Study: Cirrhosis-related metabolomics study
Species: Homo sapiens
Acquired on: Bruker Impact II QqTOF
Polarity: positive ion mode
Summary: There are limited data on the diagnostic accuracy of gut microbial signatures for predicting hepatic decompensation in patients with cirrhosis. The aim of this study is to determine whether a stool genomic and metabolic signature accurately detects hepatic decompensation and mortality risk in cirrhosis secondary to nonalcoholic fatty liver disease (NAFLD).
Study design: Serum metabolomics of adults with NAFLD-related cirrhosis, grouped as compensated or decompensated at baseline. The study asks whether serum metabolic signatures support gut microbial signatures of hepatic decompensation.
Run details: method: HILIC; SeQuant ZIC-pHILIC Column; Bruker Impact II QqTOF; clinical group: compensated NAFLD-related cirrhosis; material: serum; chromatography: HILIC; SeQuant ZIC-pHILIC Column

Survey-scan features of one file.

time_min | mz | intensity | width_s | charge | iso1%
32.50 | 360.317 | 4.2e2 | 8 | - | -
32.54 | 141.114 | 6.5e2 | 23 | - | -
32.54 | 251.989 | 6.1e2 | 19 | - | -
32.54 | 325.274 | 6.0e2 | 44 | - | -
32.54 | 255.193 | 5.8e2 | 7 | - | -
32.54 | 239.202 | 4.6e2 | 9 | - | -
32.57 | 297.278 | 1.6e3 | 115 | - | -
32.57 | 420.331 | 9.4e2 | 137 | - | -
32.57 | 229.200 | 6.4e2 | 17 | - | -
32.57 | 159.066 | 5.9e2 | 15 | - | -
32.57 | 353.341 | 3.8e2 | 8 | - | -
32.57 | 339.326 | 8.9e2 | 38 | - | -
32.57 | 315.231 | 8.6e2 | 50 | - | -
32.60 | 213.149 | 7.3e2 | 32 | - | -
32.60 | 240.053 | 6.6e2 | 23 | - | -
32.60 | 300.255 | 6.2e2 | 12 | - | -
32.60 | 181.072 | 5.6e2 | 7 | - | -
32.60 | 199.169 | 5.2e2 | 21 | - | -
32.60 | 185.118 | 4.9e2 | 8 | - | -
32.61 | 311.294 | 1.9e3 | 155 | - | -
32.61 | 255.232 | 1.1e3 | 58 | - | -
32.61 | 329.211 | 7.9e2 | 54 | - | -
32.63 | 89.071 | 4.7e2 | 16 | - | -
32.63 | 388.259 | 4.2e2 | 15 | - | -
32.63 | 119.089 | 7.0e2 | 86 | - | -
32.63 | 134.083 | 4.6e2 | 7 | - | -
32.65 | 251.185 | 6.0e2 | 10 | - | -
32.66 | 200.166 | 5.1e2 | 6 | - | -
32.67 | 339.291 | 6.0e2 | 14 | - | -
32.70 | 115.070 | 8.5e2 | 39 | - | -
32.70 | 171.102 | 6.3e2 | 74 | - | -
32.70 | 115.088 | 5.4e2 | 5 | - | -
32.70 | 167.108 | 3.9e2 | 8 | - | -
32.70 | 213.186 | 7.4e2 | 10 | - | -
32.72 | 128.082 | 8.0e2 | 15 | - | -
32.72 | 364.046 | 7.2e2 | 149 | - | -
32.72 | 664.458 | 6.8e2 | 75 | - | -
32.72 | 102.128 | 5.6e2 | 39 | - | -
32.73 | 168.072 | 6.2e2 | 28 | - | -
32.77 | 229.198 | 4.8e2 | 9 | - | -
32.79 | 281.247 | 6.1e2 | 52 | - | -
32.79 | 419.319 | 5.2e2 | 6 | - | -
32.80 | 107.070 | 4.0e2 | 12 | - | -
32.81 | 628.371 | 6.9e2 | 10 | - | -
32.81 | 185.119 | 5.9e2 | 12 | - | -
32.83 | 163.133 | 6.2e2 | 21 | - | -
32.83 | 124.040 | 5.5e2 | 11 | - | -
32.85 | 199.097 | 6.0e2 | 45 | - | -
32.86 | 133.105 | 6.6e2 | 7 | - | -
32.86 | 199.133 | 5.8e2 | 29 | - | -
32.88 | 315.232 | 6.5e2 | 8 | - | -
32.92 | 298.280 | 7.4e2 | 23 | - | -
32.92 | 348.313 | 4.5e2 | 15 | - | -
32.93 | 136.062 | 8.4e2 | 21 | - | -
32.93 | 382.081 | 5.5e2 | 7 | - | -
32.93 | 253.217 | 4.0e2 | 8 | - | -
32.95 | 315.228 | 9.3e2 | 12 | - | -
32.95 | 89.060 | 9.2e2 | 21 | - | -
32.95 | 342.302 | 4.8e2 | 18 | - | -
32.95 | 144.982 | 4.3e2 | 11 | - | -
32.97 | 628.373 | 6.6e2 | 10 | - | -
32.97 | 241.218 | 6.6e2 | 11 | - | -
33.00 | 311.257 | 8.0e2 | 43 | - | -
33.00 | 286.238 | 6.3e2 | 50 | - | -
33.00 | 258.206 | 4.3e2 | 9 | - | -
33.01 | 141.092 | 6.0e2 | 20 | - | -
33.01 | 300.253 | 5.5e2 | 33 | - | -
33.01 | 272.220 | 4.8e2 | 15 | - | -
33.05 | 227.200 | 7.7e2 | 62 | - | -
33.05 | 376.343 | 6.7e2 | 37 | - | -
33.05 | 329.207 | 5.8e2 | 15 | - | -
33.05 | 251.185 | 5.2e2 | 18 | - | -
33.05 | 281.247 | 4.3e2 | 13 | - | -
33.05 | 419.318 | 6.3e2 | 7 | - | -
33.05 | 128.082 | 6.0e2 | 9 | - | -
33.08 | 73.065 | 6.1e2 | 30 | - | -
33.08 | 426.212 | 5.5e2 | 14 | - | -
33.08 | 115.071 | 8.1e2 | 13 | - | -
33.08 | 403.094 | 7.1e2 | 32 | - | -
33.10 | 311.200 | 1.4e3 | 51 | - | -
33.10 | 682.483 | 5.4e2 | 7 | - | -
33.14 | 213.149 | 6.1e2 | 24 | - | -
33.14 | 123.082 | 5.3e2 | 41 | - | -
33.16 | 229.200 | 6.5e2 | 22 | - | -
33.16 | 89.060 | 5.6e2 | 10 | - | -
33.17 | 240.053 | 7.5e2 | 28 | - | -
33.17 | 388.254 | 4.1e2 | 10 | - | -
33.19 | 216.124 | 6.9e2 | 33 | - | -
33.21 | 133.105 | 6.6e2 | 14 | - | -
33.21 | 339.344 | 7.3e2 | 11 | - | -
33.21 | 124.040 | 6.7e2 | 26 | - | -
33.25 | 153.092 | 5.5e2 | 8 | - | -
33.25 | 279.229 | 5.4e2 | 8 | - | -
33.25 | 313.143 | 1.5e3 | 180 | - | -
33.25 | 297.239 | 1.0e3 | 9 | - | -
33.25 | 561.315 | 4.8e2 | 8 | - | -
33.28 | 168.070 | 7.1e2 | 16 | - | -
33.28 | 314.270 | 6.8e2 | 19 | - | -
33.28 | 419.319 | 4.7e2 | 5 | - | -
33.29 | 329.212 | 8.6e2 | 24 | - | -
